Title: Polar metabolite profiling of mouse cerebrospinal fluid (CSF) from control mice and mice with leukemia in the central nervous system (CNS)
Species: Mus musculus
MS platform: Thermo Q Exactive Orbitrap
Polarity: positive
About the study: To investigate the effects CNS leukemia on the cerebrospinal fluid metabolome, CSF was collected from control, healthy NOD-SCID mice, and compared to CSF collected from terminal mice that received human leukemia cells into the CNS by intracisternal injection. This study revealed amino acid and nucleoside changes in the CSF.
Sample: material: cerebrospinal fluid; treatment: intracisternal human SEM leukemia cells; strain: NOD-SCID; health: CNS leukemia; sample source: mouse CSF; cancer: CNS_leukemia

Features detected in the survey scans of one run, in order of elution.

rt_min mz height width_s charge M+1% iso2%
8.23 246.097 1.5e6 84 - - -
8.23 158.092 1.1e6 24 - - -
8.23 254.065 1.0e6 25 - - -
8.23 303.118 9.6e5 49 - - -
8.23 287.075 7.0e5 27 - - -
8.23 112.112 4.2e5 68 - - -
8.23 412.144 2.9e5 29 - - -
8.23 175.079 2.4e5 10 - - -
8.26 271.092 2.2e6 27 1 15 -
8.26 300.164 1.6e6 16 - - -
8.26 211.107 8.4e5 29 - - -
8.26 284.196 7.7e5 64 - - -
8.26 307.095 7.3e5 11 - - -
8.26 277.089 6.3e5 17 - - -
8.26 340.123 5.7e5 33 - - -
8.26 393.149 4.4e5 35 - - -
8.26 182.165 4.2e5 68 - - -
8.26 114.111 3.5e5 59 - - -
8.26 335.144 3.3e5 67 - - -
8.26 420.113 2.9e5 17 - - -
8.26 266.114 2.7e5 29 - - -
8.26 351.139 2.7e5 30 - - -
8.29 186.039 1.4e6 75 - - -
8.29 286.103 1.2e6 13 - - -
8.29 258.097 7.3e5 79 - - -
8.29 269.133 4.8e5 10 - - -
8.29 168.076 4.5e5 65 - - -
8.29 464.139 3.5e5 8 - - -
8.29 244.128 3.0e5 17 - - -
8.29 375.103 2.7e5 13 - - -
8.31 166.053 2.3e6 14 - - -
8.31 114.055 2.2e6 73 - - -
8.31 224.076 2.2e6 13 - - -
8.31 275.159 5.5e5 13 - - -
8.31 86.096 5.0e5 21 - - -
8.31 144.138 4.8e5 73 - - -
8.31 154.043 4.3e5 6 - - -
8.31 168.113 3.6e5 24 - - -
8.31 226.118 3.0e5 30 - - -
8.34 264.107 2.3e6 56 - - -
8.34 90.091 1.8e6 17 - - -
8.34 338.144 8.5e5 29 - - -
8.34 157.097 5.5e5 24 - - -
8.34 202.180 5.0e5 167 - - -
8.34 176.128 4.7e5 13 - - -
8.34 140.034 3.8e5 32 - - -
8.37 291.118 1.6e6 60 - - -
8.37 203.054 1.4e6 24 - - -
8.37 289.150 8.7e5 13 - - -
8.37 247.128 6.7e5 16 - - -
8.37 261.144 5.4e5 8 - - -
8.37 228.195 4.8e5 76 - - -
8.37 343.160 4.7e5 19 - - -
8.37 384.091 4.6e5 30 - - -
8.37 373.123 3.0e5 21 - - -
8.39 376.134 5.4e5 57 - - -
8.39 163.071 5.2e5 30 - - -
8.39 98.096 4.1e5 72 - - -
8.39 346.160 3.3e5 6 - - -
8.42 279.118 1.7e6 24 - - -
8.42 174.087 1.5e6 17 - - -
8.42 375.082 5.4e5 10 - - -
8.42 221.065 3.9e5 10 - - -
8.42 356.108 2.6e5 13 - - -
8.45 123.055 2.4e6 27 - - -
8.45 204.063 1.9e6 16 - - -
8.45 247.057 1.8e6 11 - - -
8.45 149.034 1.6e6 17 - - -
8.45 347.088 1.1e6 11 - - -
8.45 186.053 9.8e5 14 - - -
8.45 266.123 4.6e5 16 - - -
8.45 377.070 4.3e5 25 - - -
8.45 247.139 3.9e5 13 - - -
8.45 212.212 2.9e5 11 - - -
8.47 203.076 2.3e6 17 - - -
8.47 178.061 2.7e5 8 - - -
8.50 203.074 1.7e6 19 - - -
8.50 203.079 9.0e5 16 - - -
8.50 203.144 7.2e5 14 - - -
8.50 216.050 6.7e5 38 - - -
8.52 196.060 1.3e6 29 - - -
8.52 109.039 1.2e6 16 - - -
8.52 243.047 7.5e5 19 - - -
8.52 241.129 6.8e5 11 - - -
8.52 565.998 4.0e5 10 - - -
8.55 113.071 2.4e6 19 - - -
8.55 160.060 2.0e6 44 - - -
8.55 158.045 2.0e6 67 - - -
8.55 292.113 1.8e6 11 - - -
8.55 122.084 1.8e6 13 - - -
8.55 286.139 1.6e6 5 - - -
8.55 161.092 1.5e6 16 - - -
8.55 305.097 1.4e6 22 - - -
8.55 127.050 1.2e6 27 - - -
8.55 275.123 1.2e6 24 - - -
8.55 148.097 1.2e6 16 - - -
8.55 319.004 1.1e6 13 - - -
8.55 354.082 1.1e6 38 - - -
8.55 285.107 1.0e6 63 - - -
8.55 286.091 1.0e6 52 - - -
